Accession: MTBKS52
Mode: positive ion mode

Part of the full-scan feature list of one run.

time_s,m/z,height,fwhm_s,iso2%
496,169.977,1.7e1,7,-
497,128.955,5.5e1,30,-
497,111.987,2.3e1,21,-
498,228.190,5.1e1,12,-
498,158.004,3.5e1,34,-
500,100.510,1.5e1,3,-
501,169.977,1.6e1,6,-
502,241.881,1.7e1,5,-
503,154.991,2.1e1,5,-
506,130.970,6.8e1,18,-
506,139.990,1.7e1,5,-
507,110.023,2.7e1,29,-
509,100.512,2.1e1,8,-
509,111.990,2.5e1,3,-
510,154.991,1.6e1,4,-
512,115.966,1.6e1,7,-
513,111.983,2.1e1,10,-
513,100.516,1.9e1,5,-
514,182.971,1.5e1,4,-
516,184.982,1.8e1,7,-
516,139.990,2.1e1,5,-
517,169.978,1.5e1,3,-
517,159.968,1.6e1,13,-
517,143.960,1.3e1,4,-
519,186.958,4.3e1,8,-
521,130.972,5.3e1,9,-
521,158.004,3.8e1,11,-
521,154.989,1.8e1,6,-
524,115.968,1.7e1,10,-
525,139.989,2.0e1,5,-
526,130.969,5.4e1,16,-
526,536.291,1.8e1,4,-
527,275.185,1.4e1,3,-
529,186.956,4.8e1,17,-
529,130.011,1.9e1,23,-
530,115.968,1.7e1,4,-
530,476.243,1.4e1,8,-
531,100.511,1.5e1,9,-
531,128.955,5.3e1,53,-
531,130.971,4.5e1,3,-
532,291.184,1.9e1,3,-
532,143.961,1.4e1,7,-
533,130.970,5.3e1,49,-
533,100.515,1.9e1,7,-
536,139.989,2.1e1,10,-
537,171.991,1.4e1,5,-
537,536.308,1.9e1,3,-
538,111.987,2.0e1,10,-
538,130.016,1.7e1,5,-
539,795.264,3.9e1,3,-
539,281.092,3.5e1,8,-
539,796.281,2.3e1,5,-
539,425.110,4.7e1,7,-
539,389.165,3.8e1,9,-
539,369.149,2.9e1,7,-
540,486.063,3.5e1,4,-
540,158.004,3.3e1,18,-
540,275.193,2.9e1,5,-
540,791.337,2.7e1,5,-
540,476.248,1.9e1,7,-
540,159.965,1.6e1,6,-
540,169.979,1.4e1,5,-
540,147.070,1.6e1,5,-
540,102.016,1.4e1,14,-
541,795.278,5.5e1,5,-
541,267.112,5.2e1,4,-
541,419.207,4.7e1,6,-
541,147.066,1.6e1,5,-
542,466.199,4.4e1,5,-
542,111.526,1.3e1,6,-
542,796.293,2.5e1,6,-
543,291.188,1.5e1,6,-
543,158.006,3.2e1,12,-
543,139.992,2.4e1,4,-
544,106.079,1.3e1,2,-
544,115.971,2.2e1,13,-
545,141.963,3.5e1,4,-
545,487.066,1.6e1,4,-
545,154.993,1.8e1,5,-
546,111.524,1.7e1,17,-
547,419.204,4.9e1,7,-
547,466.190,3.9e1,5,-
547,141.967,3.9e1,6,-
547,186.955,3.7e1,5,-
547,486.063,3.5e1,9,-
547,796.272,2.5e1,3,-
548,474.219,7.2e1,20,-
548,790.319,4.5e1,17,-
548,405.186,2.7e1,9,-
548,487.076,2.3e1,3,-
549,275.199,1.4e1,7,-
550,267.117,6.8e1,15,-
550,389.171,4.3e1,3,-
550,281.095,3.4e1,10,-
550,489.215,1.3e1,4,-
551,158.002,2.8e1,7,-
551,111.988,2.0e1,19,-
552,488.230,2.5e1,5,-
552,486.071,3.7e1,16,-
553,425.107,4.6e1,2,-
553,791.329,2.9e1,6,-
554,121.069,6.8e1,20,-
554,267.113,6.0e1,5,-
554,467.208,1.8e1,4,-
554,115.966,1.6e1,3,-
555,466.189,4.3e1,5,-
555,487.075,2.5e1,2,-
555,366.027,1.6e1,3,-
555,141.965,3.2e1,5,-
555,106.079,1.3e1,4,-
556,141.962,4.2e1,12,-
557,113.966,4.9e1,11,-
558,186.955,4.3e1,8,-
558,139.990,2.8e1,6,-
558,100.514,1.9e1,15,-
558,184.976,1.4e1,7,-
560,241.874,1.6e1,13,-
560,110.022,2.8e1,16,-
560,130.013,1.6e1,3,-
562,433.211,1.4e1,7,-
563,158.001,3.5e1,5,-
563,111.522,1.5e1,4,-
565,141.964,3.9e1,3,-
565,130.011,2.0e1,3,-
568,184.978,1.9e1,5,-
568,113.969,5.4e1,48,-
568,169.976,1.6e1,6,-
569,171.996,1.3e1,4,-
570,111.988,1.9e1,4,-
570,241.880,1.5e1,4,-
573,275.198,2.2e1,4,-
573,171.994,1.3e1,3,-
574,115.967,2.1e1,5,-
575,128.955,4.7e1,62,-
576,141.965,5.3e1,8,-
576,186.957,3.7e1,29,-
576,158.007,2.7e1,5,-
576,333.191,2.1e1,7,-
577,139.989,2.4e1,5,-
578,186.953,3.8e1,8,-
578,184.980,1.8e1,4,-
578,111.986,1.7e1,9,-
579,953.427,1.4e1,5,-
579,143.966,1.5e1,5,-
580,112.961,1.4e1,5,-
581,1191.524,1.3e1,3,-
582,115.972,2.1e1,4,-
582,130.970,4.2e1,14,-
583,275.189,3.2e1,10,-
583,139.992,2.8e1,11,-
584,1179.292,2.2e1,4,-
585,953.038,1.3e1,2,-
585,111.986,1.9e1,3,-
586,1191.015,2.0e1,4,-
586,143.962,1.6e1,10,-
587,183.077,2.5e1,5,-
587,943.641,1.4e1,8,-
588,1179.535,3.1e1,9,-
588,110.024,3.1e1,15,-
588,115.971,2.0e1,10,-
589,141.960,3.5e1,6,-
589,953.018,2.0e1,5,-
589,1179.792,1.9e1,5,-
589,111.987,1.9e1,6,-
590,293.201,2.4e1,6,-
590,387.169,1.6e1,4,-
590,953.800,1.3e1,4,-
591,1191.524,2.2e1,4,-
591,1191.261,1.8e1,5,-
592,943.814,2.1e1,7,-
592,113.971,4.4e1,5,-
592,1179.277,3.2e1,4,-
593,275.198,2.6e1,3,-
594,183.081,3.2e1,11,-
594,1180.035,1.6e1,5,-
595,186.958,3.2e1,5,-
596,446.233,2.2e1,2,-
596,1191.291,2.3e1,7,-
596,1179.302,2.1e1,4,-
597,110.023,2.6e1,4,-
597,111.985,1.8e1,7,-
597,1179.538,1.6e1,5,-
598,953.229,1.4e1,4,-
598,293.200,1.4e1,6,-
598,158.005,3.3e1,8,-
599,141.966,4.9e1,4,-
601,139.989,2.4e1,13,-
601,186.955,3.9e1,5,-
601,100.513,2.5e1,19,-
602,110.020,2.3e1,5,-
602,446.234,1.8e1,6,-
602,130.013,1.7e1,4,-
603,141.961,4.3e1,10,-
603,112.022,4.2e1,5,-
604,143.966,1.4e1,4,-
605,111.523,1.7e1,41,-
605,154.994,1.5e1,3,-
606,437.163,1.5e1,4,-
607,158.003,3.4e1,13,-
607,111.987,2.5e1,6,-
